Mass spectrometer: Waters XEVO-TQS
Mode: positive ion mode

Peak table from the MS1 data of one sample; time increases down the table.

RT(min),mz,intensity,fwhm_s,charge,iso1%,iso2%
9.12,300.734,3.0e7,4,-,-,-
9.19,146.777,1.9e7,66,-,-,-
9.19,794.739,1.8e7,16,-,-,-
9.19,146.903,1.8e7,74,-,-,-
9.19,795.435,1.7e7,9,-,-,-
9.19,146.840,1.7e7,82,-,-,-
9.23,875.070,2.0e7,13,-,-,-
9.25,900.751,2.1e7,15,-,-,-
9.25,917.260,2.1e7,11,-,-,-
9.25,917.323,2.0e7,11,-,-,-
9.25,849.263,2.0e7,10,-,-,-
9.30,849.073,2.1e7,8,-,-,-
9.32,144.500,3.0e7,100,-,-,-
9.32,901.700,2.9e7,16,-,-,-
9.34,144.690,3.5e7,97,-,-,-
9.34,785.504,2.2e7,7,-,-,-
9.37,901.763,3.3e7,27,-,-,-
9.39,145.196,2.6e7,90,-,-,-
9.41,917.133,2.5e7,19,-,-,-
9.43,902.459,2.8e7,24,-,-,-
9.43,784.935,2.7e7,23,-,-,-
9.45,818.838,3.0e7,5,-,-,-
9.48,902.079,3.5e7,29,-,-,-
9.50,901.889,3.1e7,25,-,-,-
9.50,901.826,3.1e7,26,-,-,-
9.52,791.893,3.0e7,25,-,-,-
9.56,785.441,4.0e7,22,-,-,-
9.58,895.627,3.4e7,15,-,-,-
9.58,900.814,3.1e7,35,-,-,-
9.59,818.585,3.4e7,15,-,-,-
9.59,902.206,3.4e7,35,-,-,-
9.63,145.006,3.8e7,103,-,-,-
9.63,902.016,3.6e7,31,-,-,-
9.67,603.336,4.2e7,7,-,-,-
9.74,901.447,5.0e7,37,-,-,-
9.74,827.441,4.6e7,22,-,-,-
9.74,795.372,4.4e7,26,-,-,-
9.76,599.984,8.1e7,8,-,-,-
9.76,600.237,7.9e7,7,-,-,-
9.76,599.794,7.3e7,10,2,109,-
9.78,895.374,4.8e7,8,-,-,-
9.79,576.707,5.4e7,19,-,-,-
9.79,572.975,5.0e7,16,-,-,-
9.79,895.311,5.0e7,23,-,-,-
9.81,810.679,7.1e7,29,-,-,-
9.85,814.221,7.3e7,40,-,-,-
9.87,814.474,5.9e7,38,-,-,-
9.90,794.992,5.7e7,43,-,-,-
9.90,793.790,5.7e7,34,-,-,-
9.90,795.308,5.5e7,35,-,-,-
9.96,758.685,6.5e7,27,-,-,-
9.96,814.347,6.2e7,42,-,-,-
9.96,575.758,6.1e7,12,-,-,-
9.98,572.911,5.9e7,13,-,-,-
10.03,854.956,6.2e7,4,-,-,-
10.05,812.640,8.0e7,45,-,-,-
10.05,880.889,7.7e7,40,2,88,-
10.05,599.794,7.5e7,25,-,-,-
10.05,602.893,7.5e7,33,2,97,-
10.05,813.841,7.4e7,45,-,-,-
10.05,813.905,7.3e7,46,-,-,-
10.05,853.817,7.0e7,17,2,91,-
10.07,603.209,8.0e7,33,-,-,-
10.07,603.336,7.9e7,25,-,-,-
10.07,603.146,7.9e7,38,-,-,-
10.07,852.868,7.8e7,42,2,133,-
10.07,603.083,7.8e7,40,-,-,-
10.07,852.805,6.4e7,7,2,156,-
10.09,495.363,8.2e7,13,-,-,-
10.09,599.730,7.6e7,40,-,-,-
10.09,601.691,7.5e7,20,-,-,-
10.09,494.794,7.4e7,15,-,-,-
10.09,855.146,7.1e7,9,-,-,-
10.09,855.082,6.6e7,11,-,-,-
10.09,855.209,6.6e7,9,-,-,-
10.09,826.871,6.5e7,14,2,120,-
10.10,495.300,8.3e7,26,-,-,-
10.10,827.314,8.2e7,36,-,-,-
10.10,827.125,8.2e7,37,-,-,-
10.10,494.857,7.8e7,15,-,-,-
10.10,813.968,7.7e7,46,-,-,-
10.10,813.715,7.7e7,46,-,-,-
10.10,826.998,7.5e7,42,-,-,-
10.10,548.749,7.4e7,31,-,-,-
10.10,826.935,7.4e7,32,2,100,-
10.10,546.851,7.4e7,32,-,-,-
10.12,546.914,8.2e7,40,2,92,-
10.12,546.788,7.1e7,22,-,-,-
10.14,573.228,8.2e7,35,-,-,-
10.14,572.975,7.9e7,21,-,-,-
10.14,572.911,7.9e7,10,-,-,-
10.14,572.848,7.2e7,19,2,103,-
10.14,853.627,7.2e7,17,-,-,-
10.16,603.020,8.0e7,36,-,-,-
10.16,827.188,7.9e7,36,-,-,-
10.16,576.707,7.9e7,21,-,-,-
10.16,370.439,7.4e7,25,-,-,-
10.18,878.739,8.1e7,42,-,-,-
10.18,601.628,7.7e7,27,-,-,-
10.18,600.110,7.1e7,9,-,-,-
10.18,600.237,6.3e7,10,-,-,-
10.19,880.953,7.8e7,42,-,-,-
10.19,880.763,7.6e7,39,2,99,-
10.19,881.332,7.5e7,27,-,-,-
10.19,599.857,6.8e7,23,-,-,-
10.19,869.251,6.5e7,54,-,-,-
10.19,869.188,6.4e7,54,2,119,-
10.21,602.830,7.1e7,14,-,-,-
10.21,895.501,6.7e7,81,-,-,-
10.23,894.868,6.8e7,82,-,-,-
10.25,792.272,8.1e7,83,-,-,-
10.25,794.676,8.0e7,47,2,100,-
10.25,792.019,8.0e7,67,2,82,-
10.25,792.399,7.9e7,78,-,-,-
10.25,793.790,7.5e7,47,-,-,-
10.25,795.372,6.9e7,21,-,-,-
10.27,821.558,7.1e7,37,-,-,-
10.29,817.890,7.9e7,86,-,-,-
10.29,818.902,6.7e7,34,-,-,-
10.30,899.486,6.6e7,47,-,-,-
10.30,818.712,5.9e7,22,2,112,-
10.30,847.682,5.7e7,22,-,-,-
10.32,900.814,7.9e7,79,1,88,-
10.32,899.359,7.7e7,107,-,-,-
10.32,794.802,7.6e7,38,2,94,-
10.32,901.636,7.2e7,24,-,-,-
10.32,901.763,7.1e7,23,-,-,-
10.32,920.422,6.9e7,74,-,-,-
10.32,791.893,6.4e7,29,-,-,-
10.34,792.082,8.2e7,59,-,-,-
10.34,818.585,7.4e7,67,2,98,-
10.34,901.573,7.2e7,43,-,-,-
10.34,791.956,7.1e7,45,2,97,-
10.34,902.332,6.8e7,43,-,-,-
10.34,818.965,6.6e7,33,2,84,-
10.34,817.826,6.4e7,29,2,156,-
10.34,893.856,6.3e7,70,2,107,-
10.34,893.413,6.3e7,70,2,114,-
10.34,902.395,6.2e7,23,-,-,-
10.34,902.459,6.1e7,22,-,-,-
10.34,793.221,5.1e7,10,-,-,-
10.36,847.618,6.6e7,33,-,-,-
10.36,921.055,5.9e7,62,-,-,-
10.36,920.486,5.7e7,61,2,97,-
10.36,917.386,5.5e7,40,-,-,-
10.36,847.745,5.4e7,14,-,-,-
10.36,893.540,5.0e7,15,2,145,-
10.39,818.775,6.2e7,27,-,-,-
10.39,921.308,5.5e7,61,-,-,-
10.39,919.221,5.4e7,52,-,-,-
10.39,918.019,4.9e7,20,-,-,-
10.39,875.323,4.7e7,8,-,-,-
10.41,920.043,7.4e7,78,-,-,-
10.41,332.677,5.6e7,114,-,-,-
10.41,868.871,4.1e7,11,-,-,-
10.43,849.136,5.3e7,5,-,-,-
10.43,920.865,5.2e7,35,-,-,-
10.43,920.612,4.8e7,9,-,-,-
10.45,917.133,6.9e7,75,-,-,-
10.45,919.916,6.7e7,62,-,-,-
10.45,917.070,6.3e7,73,1,81,-
10.45,917.197,6.3e7,55,-,-,-
10.45,921.182,6.1e7,72,1,84,-
10.45,917.007,5.9e7,71,-,-,-
10.45,919.031,5.6e7,20,-,-,-
10.45,922.257,5.4e7,38,-,-,-
10.45,919.284,5.3e7,39,-,-,-
10.45,922.320,5.0e7,35,-,-,-
10.45,891.073,5.0e7,15,-,-,-
10.45,918.904,4.9e7,8,-,-,-
10.45,921.941,4.7e7,11,-,-,-
10.45,848.061,4.4e7,8,-,-,-
10.45,917.829,4.4e7,9,-,-,-
10.49,332.614,6.4e7,117,-,-,-
10.50,920.359,7.2e7,74,1,82,-
10.50,919.980,7.0e7,75,-,-,-
10.50,921.245,6.2e7,73,-,-,-
10.50,916.944,5.8e7,42,2,94,-
10.50,919.410,5.5e7,15,-,-,-
10.50,922.130,5.2e7,38,-,-,-
10.50,919.347,5.2e7,20,-,-,-
10.50,917.892,5.1e7,20,-,-,-
10.50,918.145,5.0e7,12,-,-,-
10.50,922.067,4.9e7,45,-,-,-
10.50,918.335,4.5e7,11,-,-,-
10.50,911.251,4.2e7,11,-,-,-
10.54,891.136,4.5e7,19,-,-,-
10.54,911.314,4.3e7,10,-,-,-
10.54,894.615,4.2e7,14,-,-,-
10.56,775.700,6.6e7,4,-,-,-
10.58,775.953,7.6e7,4,2,80,-
10.58,775.763,7.4e7,4,-,-,-
10.58,775.890,7.1e7,4,-,-,-
10.58,775.826,6.6e7,4,-,-,-
10.58,776.016,6.4e7,4,-,-,-
10.58,775.637,6.2e7,4,-,-,-
10.58,776.712,5.7e7,4,-,-,-
10.58,920.675,4.3e7,7,-,-,-
10.63,331.602,4.2e7,8,-,-,-
10.67,921.434,4.7e7,15,-,-,-
10.67,1000.817,4.4e7,12,-,-,-
10.67,894.679,4.2e7,9,-,-,-
10.69,999.109,5.4e7,12,1,80,-
10.69,1000.564,4.8e7,15,-,-,-
10.69,922.004,4.8e7,34,-,-,-
10.69,144.690,4.5e7,20,-,-,-
10.70,1055.531,6.8e7,61,-,-,-
10.70,999.046,5.6e7,17,1,88,-
10.70,812.893,5.1e7,37,-,-,-
10.70,812.829,4.9e7,34,-,-,-
10.70,794.739,4.6e7,5,-,-,-
10.70,1000.374,4.4e7,10,-,-,-
10.70,920.802,4.4e7,9,-,-,-
10.74,1053.506,5.7e7,57,-,-,-
10.74,999.172,5.4e7,17,-,-,-
10.74,999.235,5.3e7,15,-,-,-
10.74,1000.437,5.0e7,9,-,-,-
10.74,1056.732,4.9e7,28,-,-,-
10.74,1055.088,4.9e7,26,-,-,-
10.74,1000.501,4.8e7,13,-,-,-
10.74,1000.690,4.7e7,14,-,-,-
10.74,332.740,4.1e7,11,-,-,-
10.76,1000.754,4.7e7,13,-,-,-
10.76,1000.880,4.1e7,10,-,-,-
10.78,1054.898,6.1e7,58,1,97,-
10.78,893.603,4.6e7,7,-,-,-
10.78,875.070,4.5e7,11,-,-,-
10.78,1000.627,4.5e7,15,-,-,-
10.80,893.287,7.3e7,75,-,-,-
10.80,893.350,7.1e7,72,-,-,-
10.80,892.907,6.5e7,72,-,-,-
10.80,1055.973,5.5e7,48,-,-,-
10.80,144.816,4.7e7,25,-,-,-
10.80,875.133,4.5e7,7,-,-,-
10.81,662.857,6.7e7,10,-,-,-
10.81,760.393,6.2e7,16,-,-,-
10.81,760.203,6.1e7,36,-,-,-
10.81,760.456,4.6e7,9,-,-,-
10.81,144.626,4.1e7,8,-,-,-
10.83,663.173,7.9e7,11,-,-,-
10.83,663.110,7.8e7,12,-,-,-
10.83,662.983,7.3e7,11,-,-,-
10.83,662.920,6.7e7,11,-,-,-
10.83,662.730,6.4e7,10,2,104,-
10.83,662.667,5.5e7,7,-,-,-
10.83,919.790,4.5e7,31,-,-,-
10.85,918.904,4.3e7,21,-,-,-
10.87,1054.582,6.8e7,63,-,-,-
10.87,786.326,6.4e7,40,-,-,-
10.87,1053.760,6.2e7,60,-,-,-
10.87,1054.961,5.9e7,55,-,-,-
10.87,786.390,5.8e7,26,-,-,-
10.87,663.363,5.5e7,8,-,-,-
10.87,1053.443,5.4e7,52,-,-,-
10.89,662.794,6.6e7,10,2,96,-
10.89,1055.847,6.4e7,60,2,71,-
10.89,1053.570,6.3e7,52,-,-,-
10.89,1054.329,5.6e7,54,2,117,-
10.89,1055.214,4.9e7,22,2,140,-
10.90,1053.633,6.3e7,57,-,-,-
10.90,1056.606,5.0e7,34,-,-,-
10.90,922.383,4.1e7,11,-,-,-
10.92,1054.771,6.4e7,59,1,105,-
10.92,917.260,6.2e7,74,-,-,-
10.92,1053.696,6.2e7,58,-,-,-
10.92,901.636,4.8e7,9,-,-,-
10.92,891.136,4.7e7,8,-,-,-
10.92,891.200,4.5e7,12,-,-,-
10.92,1053.317,4.4e7,14,-,-,-
10.92,899.549,4.3e7,12,-,-,-
10.94,1053.949,5.3e7,48,-,-,-
10.94,1054.012,4.9e7,27,2,134,-
10.94,1054.076,4.5e7,19,-,-,-
10.96,1055.594,6.9e7,61,-,-,-
10.96,1056.416,4.3e7,25,-,-,-
10.98,1055.467,6.9e7,60,-,-,-
10.98,1054.708,6.7e7,60,-,-,-
10.98,1054.645,6.6e7,61,1,103,-
10.98,1055.278,5.6e7,49,-,-,-
10.98,1056.543,4.9e7,35,-,-,-
11.00,785.694,7.4e7,40,-,-,-
11.00,920.928,5.4e7,47,-,-,-
11.00,1053.380,5.2e7,35,2,111,-
11.00,1056.669,4.8e7,25,-,-,-
11.00,873.552,4.6e7,4,-,-,-
11.00,869.377,4.5e7,31,-,-,-
11.01,892.971,7.3e7,72,-,-,-
11.01,892.844,6.4e7,70,-,-,-
11.03,1054.392,6.1e7,60,1,104,-
11.03,1054.266,5.2e7,33,-,-,-
11.05,1054.455,6.4e7,58,-,-,-
11.05,925.419,5.6e7,4,-,-,-
11.05,924.850,5.6e7,9,2,99,-
11.05,144.943,4.8e7,27,-,-,-
11.07,786.010,7.1e7,45,-,-,-
11.07,786.137,6.2e7,40,-,-,-
11.07,923.648,5.8e7,4,1,82,-
11.07,923.585,5.7e7,5,-,-,-
11.07,924.787,5.5e7,4,-,-,-
11.07,923.775,5.5e7,5,-,-,-
11.07,924.597,5.5e7,7,2,90,-
11.07,923.712,5.4e7,5,-,-,-
11.07,924.724,5.2e7,5,-,-,-
11.09,760.140,6.5e7,50,-,-,-
11.09,760.203,6.0e7,7,-,-,-
11.09,1053.823,5.9e7,59,-,-,-
11.09,893.477,5.8e7,55,-,-,-
11.09,924.977,5.6e7,9,-,-,-
11.09,760.329,5.5e7,5,-,-,-
11.09,923.395,5.4e7,12,2,90,-
11.09,925.040,5.3e7,7,-,-,-
11.09,919.157,5.2e7,52,-,-,-
11.09,919.031,5.1e7,15,-,-,-
11.09,923.332,5.1e7,11,2,102,-
11.09,922.004,5.0e7,10,-,-,-
11.09,922.193,4.7e7,16,-,-,-
11.10,919.094,5.3e7,54,-,-,-
11.10,923.459,5.1e7,8,-,-,-
11.12,917.323,5.7e7,55,-,-,-
11.14,784.745,6.2e7,33,-,-,-
11.14,869.061,5.1e7,11,-,-,-
11.14,794.549,4.9e7,12,-,-,-
11.14,869.188,4.9e7,11,-,-,-
11.16,901.826,5.3e7,9,2,103,-
11.23,144.753,4.8e7,7,-,-,-
11.30,1149.334,7.9e7,37,2,100,-
11.30,758.748,5.5e7,9,-,-,-
11.30,1150.220,4.7e7,16,2,104,-
11.30,1145.160,4.5e7,7,-,-,-
11.32,919.853,5.8e7,73,-,-,-
11.32,902.395,5.4e7,22,-,-,-
11.32,901.573,5.3e7,17,-,-,-
11.32,683.794,5.3e7,7,-,-,-
11.32,683.730,5.2e7,5,-,-,-
11.32,917.323,5.1e7,15,-,-,-
11.32,901.700,4.9e7,12,-,-,-
11.34,683.920,5.0e7,7,-,-,-
11.34,683.857,5.0e7,7,-,-,-
11.34,819.787,4.9e7,12,-,-,-
11.34,1150.853,4.9e7,13,-,-,-
11.36,145.006,4.8e7,42,-,-,-
11.36,144.690,4.5e7,24,-,-,-
11.38,813.335,4.7e7,10,-,-,-
11.38,145.069,4.6e7,20,-,-,-
11.40,1145.223,7.5e7,34,-,-,-
11.40,893.477,5.2e7,5,-,-,-
11.40,1150.536,5.0e7,19,-,-,-
11.41,789.426,5.2e7,26,-,-,-
11.41,813.272,5.0e7,10,-,-,-
11.41,1150.916,4.3e7,11,-,-,-
11.43,144.943,4.6e7,64,-,-,-
11.43,921.055,4.5e7,8,-,-,-
11.45,917.197,5.5e7,7,-,-,-
11.45,144.879,5.0e7,39,-,-,-
11.45,920.486,4.7e7,7,-,-,-
11.49,144.816,4.7e7,68,-,-,-
11.51,964.952,4.2e7,8,-,-,-
11.52,962.675,5.2e7,8,1,87,-
11.52,145.132,4.5e7,12,-,-,-
11.54,964.699,4.7e7,9,-,-,-
11.54,962.612,4.6e7,9,-,-,-
11.54,962.422,4.1e7,9,-,-,-
11.56,964.826,5.3e7,9,-,-,-
11.56,962.802,5.2e7,10,2,82,-
11.56,964.636,5.1e7,9,-,-,-
11.56,964.763,5.1e7,9,-,-,-
11.56,962.739,5.1e7,8,1,94,-
11.56,964.573,5.1e7,10,-,-,-
11.56,963.561,5.0e7,9,-,-,-
11.56,963.498,4.9e7,10,1,97,-
11.56,963.624,4.7e7,9,-,-,-
11.56,962.549,4.6e7,10,-,-,-
11.56,962.486,4.5e7,7,-,-,-
11.58,331.602,4.9e7,11,-,-,-
11.58,962.865,4.6e7,9,2,103,-
11.58,333.183,3.9e7,5,-,-,-
11.60,997.085,8.2e7,14,-,-,-
11.60,962.928,4.4e7,7,2,110,-
11.67,759.507,5.2e7,34,-,-,-
11.69,144.753,4.8e7,46,-,-,-
11.71,788.667,7.9e7,59,-,-,-
11.71,788.920,7.4e7,55,-,-,-
11.72,901.700,5.4e7,25,-,-,-
11.72,784.808,5.2e7,25,-,-,-
11.74,920.802,4.3e7,7,-,-,-
11.76,787.212,8.2e7,84,2,129,-
11.76,787.149,8.2e7,95,2,105,-
11.76,786.959,7.7e7,84,2,97,-
11.76,786.832,7.2e7,84,2,110,-
11.76,786.896,7.2e7,84,2,113,-
11.76,786.769,6.1e7,70,2,142,-
11.76,919.284,5.4e7,9,2,88,-
11.76,900.751,5.4e7,24,-,-,-
11.76,919.347,5.1e7,11,2,108,-
11.76,920.865,4.6e7,9,2,119,-
11.78,922.067,4.3e7,7,-,-,-
11.80,1054.519,5.1e7,29,1,90,-
11.81,1055.720,5.0e7,31,-,-,-
11.81,1055.847,4.7e7,31,-,-,-
11.81,1053.696,4.6e7,16,-,-,-
